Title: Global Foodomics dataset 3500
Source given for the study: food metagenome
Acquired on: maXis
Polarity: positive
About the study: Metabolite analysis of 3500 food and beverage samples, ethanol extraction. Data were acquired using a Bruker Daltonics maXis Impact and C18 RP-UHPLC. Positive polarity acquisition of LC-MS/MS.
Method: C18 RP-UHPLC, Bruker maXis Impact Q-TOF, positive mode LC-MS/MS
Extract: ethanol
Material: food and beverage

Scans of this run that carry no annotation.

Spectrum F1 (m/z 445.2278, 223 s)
184.0902	77
185.0962	30
186.0931	6
187.1003	4
188.1084	14
201.1134	12
202.1216	17
203.1219	3
216.1384	100
217.1410	25
218.1466	3
233.1163	3
342.1614	7
401.2359	24
402.2369	6
403.2354	3

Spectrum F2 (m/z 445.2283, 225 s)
184.0906	42
185.0963	31
186.0982	6
188.1045	6
201.1123	10
202.1207	16
203.1266	3
216.1384	100
217.1420	17
218.1530	2
342.1645	10
401.2364	23
402.2414	5

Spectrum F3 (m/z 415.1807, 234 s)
199.0883	5
236.1185	9
239.1199	5
251.1063	6
255.0618	4
269.0957	17
270.0946	4
282.0612	6
296.0853	15
297.0917	36
298.0883	4
312.1192	9
328.1060	8
356.1122	5
356.1660	100
357.1693	25
358.1633	7
359.1627	4
371.1895	13

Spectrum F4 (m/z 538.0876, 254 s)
271.0598	24
272.0609	5
293.0414	100
294.0447	6
309.0101	2
327.0155	3
345.0258	5
363.0358	9
364.0415	2
365.0502	2
455.0948	9
497.1020	4
523.0862	3

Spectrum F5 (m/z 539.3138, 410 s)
86.0954	5
104.1074	60
124.9987	5
146.9820	21
181.0280	2
184.0733	93
258.1092	2
337.2028	4
337.2758	12
338.2755	2
439.2233	3
473.1972	5
483.2485	100
484.2510	19
485.2557	3
502.3256	7
503.3312	2
509.7777	2
526.3270	4
539.3134	4

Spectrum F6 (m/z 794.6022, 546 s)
146.9824	3
184.0732	100
185.0778	4
605.5438	4
606.5576	6
607.5552	4
611.5417	3
733.5113	4
735.5309	13
736.5391	6
794.5982	12

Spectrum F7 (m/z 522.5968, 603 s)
184.0730	29
381.3318	4
522.5989	100

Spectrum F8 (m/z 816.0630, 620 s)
184.0727	100
185.0762	6
631.5656	2
812.6055	3
814.5494	5
816.0626	39

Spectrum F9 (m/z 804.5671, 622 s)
86.0979	7
115.0742	5
125.0003	6
146.9833	13
157.1005	6
157.1235	7
175.1336	7
184.0735	100
186.1266	7
233.1768	6
331.2093	6
389.2530	10
447.2902	8
505.3336	6
506.3425	5
563.3730	12
605.5447	6
622.4246	6
627.5324	7
679.4618	11
744.4930	6
751.5367	9

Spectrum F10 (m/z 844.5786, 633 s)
99.0805	5
175.1328	3
184.0733	19
229.9286	4
505.3348	4
737.5075	3
795.5509	3
844.5796	100

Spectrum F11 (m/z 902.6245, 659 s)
99.0800	4
157.1029	6
186.1263	5
389.2483	6
447.2962	5
621.4192	4
902.6248	100

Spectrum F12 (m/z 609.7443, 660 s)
609.4112	95
609.7469	100
610.0272	5
610.0812	42

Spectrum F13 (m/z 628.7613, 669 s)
389.2618	4
563.3796	6
628.7599	100

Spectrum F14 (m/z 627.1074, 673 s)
389.2556	10
447.2946	11
542.0107	16
554.8743	9
622.4265	8
623.0296	21
624.0335	100
625.0318	11

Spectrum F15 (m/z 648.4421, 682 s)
561.3724	4
648.4421	100

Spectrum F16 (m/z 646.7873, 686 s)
264.2721	93
389.2491	70
409.2630	85
438.2904	97
563.3714	100
632.4226	66

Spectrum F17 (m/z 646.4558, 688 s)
215.1440	70
331.2109	74
351.2256	100
389.2477	74
409.2669	91
447.2982	71
510.3294	55

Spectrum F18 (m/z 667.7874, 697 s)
409.7717	7
438.2941	5
667.7854	100

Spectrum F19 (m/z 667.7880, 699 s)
313.1992	4
423.2730	3
438.2896	3
525.3499	4
648.3879	3
651.4455	4
652.1066	5
667.7878	100

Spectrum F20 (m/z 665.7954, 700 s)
158.9631	65
371.2411	57
380.2483	53
409.2629	60
417.2448	69
438.2884	100
467.3157	83
651.4343	62
651.7721	75

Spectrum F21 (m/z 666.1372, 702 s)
380.2493	82
389.2485	52
409.2742	80
438.2829	59
438.7874	61
496.3320	57
496.8348	73
505.3336	56
525.3478	68
621.4261	97
651.4354	100
651.7703	97
663.4548	76

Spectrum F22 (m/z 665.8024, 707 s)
389.2510	19
439.2106	13
447.2958	24
495.2152	13
495.2678	100
496.2713	31
551.3303	74
552.3335	38
607.3895	50
608.3954	26
663.4514	20

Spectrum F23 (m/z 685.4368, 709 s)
685.2642	1
685.4362	100

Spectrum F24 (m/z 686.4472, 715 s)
452.2845	4
467.3077	3
533.3434	3
591.3696	4
670.7814	4
671.1202	5
683.4398	5
686.4522	100

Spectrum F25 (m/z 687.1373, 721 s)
175.1343	3
380.2466	3
389.2515	5
409.2738	4
438.2881	3
438.7898	3
447.2950	5
671.1201	3
679.4616	3
685.4364	31
687.1374	100

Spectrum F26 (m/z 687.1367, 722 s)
233.1734	2
380.2467	4
389.2474	3
409.2696	3
438.2868	2
447.2954	3
497.3276	2
505.3361	4
506.3427	2
525.3481	2
621.4164	2
685.3215	2
685.4344	23
687.1371	100

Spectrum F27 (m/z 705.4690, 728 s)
99.0785	6
417.2486	6
452.7813	7
475.2876	10
533.3282	7
591.3702	6
641.5153	10
649.4157	6
690.1268	11
690.4686	7
705.4642	100

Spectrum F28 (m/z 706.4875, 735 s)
438.2954	7
551.3377	4
706.4814	100

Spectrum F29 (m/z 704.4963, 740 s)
389.2506	61
438.2889	100
447.2896	62
701.5222	56

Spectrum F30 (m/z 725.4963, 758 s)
685.4373	29
725.4948	100

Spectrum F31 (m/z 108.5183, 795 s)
57.9389	100
87.0061	33
88.0051	29
90.9488	43
96.0099	41
97.0093	99
99.9501	75
101.9489	26
102.9549	25
106.0145	70
